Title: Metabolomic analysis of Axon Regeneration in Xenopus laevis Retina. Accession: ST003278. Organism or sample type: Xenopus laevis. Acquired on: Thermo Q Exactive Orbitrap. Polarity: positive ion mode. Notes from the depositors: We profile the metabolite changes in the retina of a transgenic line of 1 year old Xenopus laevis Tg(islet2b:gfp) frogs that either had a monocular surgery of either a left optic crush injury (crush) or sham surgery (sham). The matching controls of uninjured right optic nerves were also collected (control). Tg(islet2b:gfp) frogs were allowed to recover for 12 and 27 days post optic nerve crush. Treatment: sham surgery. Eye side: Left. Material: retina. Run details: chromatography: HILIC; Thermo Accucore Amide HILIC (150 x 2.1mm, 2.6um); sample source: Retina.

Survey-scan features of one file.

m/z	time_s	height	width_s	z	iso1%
230.247	156	1.6e5	4	-	-
209.201	156	1.6e5	6	-	-
165.138	156	1.6e5	5	-	-
156.042	156	1.6e5	8	-	-
462.348	156	1.5e5	5	-	-
614.481	156	1.5e5	6	-	-
380.336	156	1.5e5	8	-	-
91.863	156	1.4e5	6	-	-
212.200	156	1.4e5	5	-	-
659.580	156	1.4e5	6	-	-
550.626	156	1.4e5	4	-	-
154.072	160	1.1e6	5	1	6
159.027	160	5.2e5	4	-	-
205.079	160	5.0e5	5	-	-
175.001	160	4.8e5	5	-	-
217.104	160	2.3e5	5	-	-
200.054	160	2.2e5	5	-	-
133.076	160	2.0e5	4	-	-
180.058	160	1.9e5	5	-	-
195.122	160	1.7e5	5	-	-
273.166	160	1.7e5	5	-	-
273.083	160	1.5e5	5	-	-
198.097	160	1.4e5	4	-	-
178.072	161	9.3e5	5	1	9
138.049	161	4.3e5	5	-	-
299.305	161	2.9e5	5	-	-
212.148	161	2.3e5	5	-	-
190.086	161	1.8e5	4	-	-
240.180	161	1.8e5	5	-	-
195.098	161	1.8e5	5	-	-
236.150	161	1.7e5	5	-	-
132.102	161	1.4e5	5	-	-
160.133	165	1.9e5	4	-	-
159.027	168	2.0e6	4	-	-
79.990	168	1.2e6	4	-	-
284.322	168	1.1e6	9	-	-
222.169	168	4.5e5	7	-	-
764.520	168	4.4e5	6	1	65
97.040	168	3.8e5	5	-	-
158.154	168	3.1e5	6	-	-
432.236	168	2.7e5	6	-	-
277.077	168	2.4e5	6	-	-
284.294	168	2.0e5	6	-	-
284.316	168	1.7e5	4	-	-
90.092	168	1.6e5	6	-	-
74.096	168	1.6e5	4	-	-
388.320	168	1.6e5	4	-	-
550.626	168	1.5e5	9	-	-
740.460	168	1.4e5	5	-	-
214.252	168	1.4e5	6	-	-
790.535	169	4.1e5	8	1	62
288.289	170	2.1e6	5	1	19
196.205	170	2.1e6	4	1	11
81.045	170	2.0e6	4	-	-
217.104	170	2.0e6	6	-	-
118.123	170	2.0e6	4	-	-
368.424	170	1.9e6	4	1	25
220.205	170	1.8e6	5	1	23
664.461	170	1.8e6	4	1	31
212.149	170	1.8e6	4	-	-
182.190	170	1.8e6	4	-	-
123.079	170	1.8e6	5	-	-
258.278	170	1.8e6	4	1	15
520.331	170	1.7e6	4	1	28
305.156	170	1.7e6	5	-	-
366.291	170	1.7e6	5	1	24
312.289	170	1.6e6	4	-	-
228.231	170	1.6e6	4	-	-
368.351	170	1.6e6	6	-	-
273.166	170	1.6e6	4	-	-
270.315	170	1.6e6	4	-	-
236.150	170	1.5e6	6	-	-
282.190	170	1.5e6	5	-	-
206.190	170	1.5e6	5	-	-
118.086	170	1.5e6	5	-	-
261.130	170	1.5e6	4	-	-
566.344	170	1.5e6	4	1	26
599.388	170	1.5e6	4	1	32
270.278	170	1.4e6	4	-	-
342.335	170	1.4e6	6	-	-
200.054	170	1.4e6	5	-	-
195.149	170	1.4e6	4	-	-
111.092	170	1.4e6	4	-	-
242.283	170	1.4e6	4	-	-
180.058	170	1.3e6	7	-	-
312.361	170	1.3e6	4	1	12
166.072	170	1.3e6	5	-	-
273.083	170	1.3e6	5	-	-
240.180	170	1.3e6	5	-	-
597.338	170	1.3e6	5	-	-
708.487	170	1.2e6	5	1	46
522.318	170	1.2e6	4	1	29
308.242	170	1.2e6	5	1	19
698.422	170	1.2e6	4	1	35
195.122	170	1.2e6	5	-	-
277.113	170	1.2e6	4	-	-
268.211	170	1.2e6	4	-	-
192.174	170	1.2e6	5	-	-
296.294	170	1.2e6	4	-	-
268.169	170	1.2e6	4	1	3
338.260	170	1.2e6	4	-	-
610.370	170	1.1e6	5	1	42
254.189	170	1.1e6	4	-	-
654.396	170	1.1e6	4	1	41
314.340	170	1.1e6	4	-	-
210.134	170	1.1e6	6	-	-
270.184	170	1.1e6	4	-	-
208.117	170	1.1e6	7	-	-
133.076	170	1.1e6	3	-	-
388.240	170	1.0e6	6	-	-
374.340	170	1.0e6	6	1	28
203.175	170	1.0e6	5	-	-
349.182	170	1.0e6	4	-	-
409.182	170	1.0e6	3	-	-
453.208	170	1.0e6	3	-	-
207.185	170	1.0e6	4	-	-
198.097	170	9.9e5	9	-	-
190.086	170	9.8e5	7	-	-
444.330	170	9.7e5	4	-	-
460.268	170	9.6e5	4	1	46
204.174	170	9.5e5	5	-	-
478.291	170	9.4e5	5	-	-
193.133	170	9.4e5	5	-	-
564.357	170	9.4e5	5	1	14
138.042	170	9.3e5	5	-	-
213.196	170	9.3e5	4	-	-
641.364	170	9.2e5	5	-	-
222.185	170	9.2e5	4	-	-
321.130	170	9.2e5	3	-	-
272.294	170	9.1e5	3	-	-
365.156	170	9.1e5	5	-	-
132.102	170	9.0e5	9	-	-
334.286	170	8.8e5	6	-	-
587.273	170	8.7e5	3	-	-
160.133	170	8.6e5	7	-	-
155.117	170	8.5e5	4	-	-
251.184	170	8.5e5	7	-	-
239.148	170	8.4e5	6	-	-
195.098	170	8.1e5	7	-	-
635.365	170	8.0e5	5	-	-
197.201	170	8.0e5	5	-	-
91.054	170	7.9e5	4	-	-
71.082	170	7.9e5	4	-	-
354.408	170	7.8e5	5	-	-
153.138	170	7.8e5	4	-	-
340.320	170	7.7e5	8	-	-
69.045	170	7.7e5	5	-	-
378.197	170	7.7e5	4	-	-
127.123	170	7.7e5	4	-	-
116.107	170	7.6e5	5	-	-
115.123	170	7.6e5	4	-	-
608.383	170	7.5e5	5	1	33
393.208	170	7.5e5	4	-	-
839.539	170	7.5e5	7	1	34
328.232	170	7.4e5	5	-	-
327.133	170	7.2e5	3	-	-
313.197	170	7.2e5	6	-	-
742.448	170	7.2e5	3	-	-
428.372	170	7.1e5	4	-	-
195.185	170	7.1e5	4	-	-
631.299	170	7.1e5	3	-	-
232.205	170	7.1e5	4	-	-
252.174	170	7.0e5	6	-	-
437.234	170	7.0e5	4	-	-
200.237	170	6.9e5	6	-	-
340.393	170	6.9e5	5	-	-
296.242	170	6.8e5	6	-	-
190.158	170	6.7e5	4	-	-
493.312	170	6.6e5	3	-	-
277.104	170	6.4e5	3	-	-
387.086	170	6.4e5	7	-	-
250.201	170	6.3e5	7	-	-
378.241	170	6.3e5	5	-	-
374.261	170	6.3e5	3	-	-
242.153	170	6.2e5	4	-	-
230.247	170	6.2e5	4	-	-
254.153	170	6.0e5	5	-	-
229.169	170	6.0e5	3	-	-
114.128	170	5.9e5	6	-	-
371.091	170	5.8e5	4	-	-
336.236	170	5.8e5	3	-	-
302.283	170	5.8e5	5	-	-
752.513	170	5.7e5	5	-	-
144.982	170	5.5e5	4	-	-
348.209	170	5.5e5	4	-	-
356.278	170	5.5e5	7	-	-
209.201	170	5.4e5	4	-	-
198.127	170	5.4e5	4	-	-
537.338	170	5.3e5	6	-	-
376.356	170	5.3e5	5	-	-
792.551	170	5.2e5	6	1	34
240.174	170	5.2e5	4	-	-
421.316	170	5.2e5	3	-	-
111.055	170	5.2e5	5	-	-
351.200	170	5.2e5	5	-	-
340.257	170	5.1e5	4	-	-
264.231	170	5.1e5	3	-	-
101.107	170	5.1e5	3	-	-
553.312	170	5.0e5	9	-	-
393.285	170	5.0e5	5	-	-
362.304	170	4.8e5	8	-	-
541.260	170	4.8e5	5	-	-
331.208	170	4.8e5	3	-	-
248.200	170	4.8e5	5	-	-
796.539	170	4.7e5	6	-	-
97.076	170	4.7e5	5	-	-
213.138	170	4.6e5	4	-	-
330.199	170	4.6e5	3	-	-
252.143	170	4.5e5	5	-	-
82.053	170	4.5e5	7	-	-
271.180	170	4.4e5	6	-	-
260.142	170	4.4e5	3	-	-
255.185	170	4.4e5	3	-	-
224.143	170	4.3e5	3	-	-
340.356	170	4.2e5	3	-	-
236.200	170	4.1e5	5	-	-
864.550	170	4.1e5	5	-	-
193.169	170	4.1e5	4	-	-
497.234	170	4.0e5	6	-	-
370.367	170	4.0e5	5	-	-
526.429	170	4.0e5	7	-	-
495.089	170	4.0e5	3	-	-
481.260	170	3.9e5	5	-	-
364.320	170	3.9e5	7	-	-
581.364	170	3.8e5	3	-	-
372.258	170	3.7e5	5	-	-
177.065	170	3.7e5	6	-	-
238.158	170	3.5e5	5	-	-
390.335	170	3.5e5	5	-	-
310.221	170	3.4e5	5	-	-
242.247	170	3.4e5	5	-	-
328.320	170	3.4e5	6	-	-
262.216	170	3.3e5	3	-	-
652.408	170	3.1e5	5	-	-
220.090	170	3.0e5	8	-	-
148.096	170	3.0e5	5	-	-
137.042	170	2.9e5	5	-	-
696.435	170	2.8e5	5	-	-
434.265	170	2.8e5	5	-	-
87.708	170	2.7e5	8	-	-
462.348	170	2.7e5	5	-	-
405.052	170	2.7e5	5	-	-
276.268	170	2.7e5	4	-	-
362.246	170	2.7e5	6	-	-
221.201	170	2.7e5	6	-	-
215.125	170	2.6e5	6	-	-
119.085	170	2.5e5	3	-	-
91.054	170	2.5e5	9	-	-
165.138	170	2.4e5	5	-	-
525.286	170	2.4e5	3	-	-
181.169	170	2.4e5	7	-	-
784.487	170	2.2e5	4	-	-
512.414	170	2.2e5	3	-	-
659.581	170	2.2e5	6	-	-
234.184	170	2.1e5	6	-	-
274.273	170	2.1e5	8	-	-
105.042	176	1.5e6	3	-	-
79.990	176	3.9e5	3	-	-
708.487	177	3.8e5	5	1	65
87.708	177	1.6e5	4	-	-
331.208	177	1.4e5	3	-	-
789.368	177	1.4e5	5	-	-
388.253	178	2.1e6	4	1	19
346.309	178	2.0e6	4	1	25
352.181	178	2.0e6	4	1	17
167.154	178	2.0e6	4	1	3
114.066	178	2.0e6	4	1	3
233.201	178	1.9e6	4	1	16
432.279	178	1.9e6	4	1	23
228.268	178	1.8e6	4	1	14
313.320	178	1.7e6	4	1	19
299.305	178	1.7e6	4	1	19
271.273	178	1.6e6	4	1	23
182.190	178	1.6e6	4	1	11
95.061	178	1.6e6	4	-	-
576.409	178	1.5e6	4	1	34
620.435	178	1.5e6	3	1	26
314.304	178	1.5e6	4	1	34
532.383	178	1.5e6	4	1	23
241.169	178	1.5e6	4	1	16
476.305	178	1.4e6	4	1	22
124.087	178	1.4e6	4	-	-
286.309	178	1.4e6	4	-	-
81.045	178	1.3e6	4	-	-
180.058	178	1.3e6	4	-	-
285.289	178	1.2e6	4	1	14
133.076	178	1.2e6	4	-	-
183.185	178	1.2e6	4	-	-
460.268	178	1.2e6	4	1	42
123.079	178	1.1e6	4	-	-
318.278	178	1.1e6	4	1	16
198.127	178	1.1e6	4	1	19
258.278	178	1.1e6	4	-	-
88.112	178	1.1e6	3	-	-
305.156	178	1.1e6	4	-	-
326.377	178	1.0e6	4	1	28
282.315	178	1.0e6	4	1	17
102.128	178	1.0e6	4	-	-
159.027	178	9.9e5	4	-	-
348.325	178	9.9e5	4	1	25
240.180	178	9.5e5	4	-	-
599.388	178	9.3e5	4	1	18
190.086	178	9.3e5	5	-	-
118.123	178	9.2e5	4	-	-
226.158	178	9.2e5	3	-	-
263.088	178	9.1e5	4	1	18
111.092	178	9.1e5	4	-	-
236.150	178	9.0e5	4	-	-
366.291	178	8.9e5	4	-	-
288.289	178	8.8e5	4	1	24
836.519	178	8.7e5	4	1	71
139.123	178	8.6e5	4	-	-
664.461	178	8.6e5	3	1	34
218.190	178	8.4e5	3	-	-
414.335	178	8.4e5	4	-	-
195.149	178	8.4e5	4	-	-
488.356	178	8.3e5	4	1	36
268.211	178	8.3e5	4	-	-
353.144	178	8.3e5	4	1	25
520.331	178	8.1e5	3	1	36
368.424	178	8.1e5	4	-	-
566.343	178	8.1e5	4	-	-
69.045	178	8.0e5	4	-	-
212.149	178	7.9e5	4	-	-
242.283	178	7.8e5	4	-	-
210.134	178	7.8e5	4	-	-
213.195	178	7.8e5	4	-	-
273.166	178	7.6e5	4	-	-
610.370	178	7.6e5	3	1	32
444.330	178	7.4e5	4	-	-
175.001	178	7.3e5	4	-	-
261.130	178	7.2e5	4	-	-
230.247	178	7.1e5	4	-	-
654.396	178	6.8e5	4	1	34
208.117	178	6.7e5	4	-	-
178.158	178	6.7e5	3	-	-
115.123	178	6.7e5	4	-	-
838.536	178	6.7e5	4	1	42
217.104	178	6.6e5	4	-	-
522.318	178	6.5e5	4	-	-
698.422	178	6.5e5	3	1	27
312.289	178	6.5e5	4	-	-
285.327	178	6.4e5	4	-	-
220.205	178	6.3e5	3	-	-
198.097	178	6.3e5	4	-	-
97.076	178	6.2e5	4	-	-
338.260	178	6.2e5	4	-	-
349.182	178	6.2e5	4	-	-
393.208	178	6.1e5	4	-	-
564.357	178	6.0e5	4	-	-
213.138	178	6.0e5	3	-	-
192.174	178	5.8e5	3	-	-
270.315	178	5.7e5	4	-	-
378.197	178	5.6e5	4	-	-
270.278	178	5.6e5	4	-	-
251.185	178	5.5e5	6	-	-
308.242	178	5.5e5	4	-	-
132.102	178	5.4e5	4	-	-
312.361	178	5.4e5	4	-	-
195.122	178	5.3e5	4	-	-
272.185	178	5.3e5	4	1	27
374.340	178	5.3e5	4	-	-
84.064	178	5.2e5	4	-	-
272.258	178	5.2e5	4	-	-
328.232	178	5.2e5	4	-	-
195.098	178	5.2e5	4	-	-
342.335	178	5.1e5	4	-	-
270.184	178	5.0e5	4	-	-
428.372	178	5.0e5	4	-	-
193.133	178	5.0e5	4	-	-
200.054	178	5.0e5	4	-	-
282.190	178	4.9e5	3	-	-
118.086	178	4.9e5	4	-	-
82.053	178	4.8e5	4	-	-
409.182	178	4.8e5	4	-	-
199.180	178	4.7e5	4	-	-
635.365	178	4.7e5	3	1	29
268.169	178	4.4e5	3	-	-
537.338	178	4.4e5	3	-	-
222.184	178	4.4e5	4	-	-
71.082	178	4.3e5	4	-	-
114.128	178	4.3e5	4	-	-
138.043	178	4.2e5	4	-	-
327.133	178	4.2e5	4	-	-
752.513	178	4.2e5	3	1	32
402.357	178	4.1e5	4	-	-
222.169	178	4.1e5	4	-	-
242.153	178	4.0e5	4	-	-
206.190	178	4.0e5	4	-	-
478.292	178	4.0e5	4	-	-
296.294	178	4.0e5	3	-	-
153.138	178	3.9e5	4	-	-
340.320	178	3.9e5	6	-	-
204.174	178	3.8e5	4	-	-
453.208	178	3.8e5	4	-	-
208.169	178	3.8e5	4	-	-
203.175	178	3.7e5	4	-	-
155.117	178	3.7e5	4	-	-
179.154	178	3.7e5	4	-	-
597.338	178	3.6e5	4	-	-
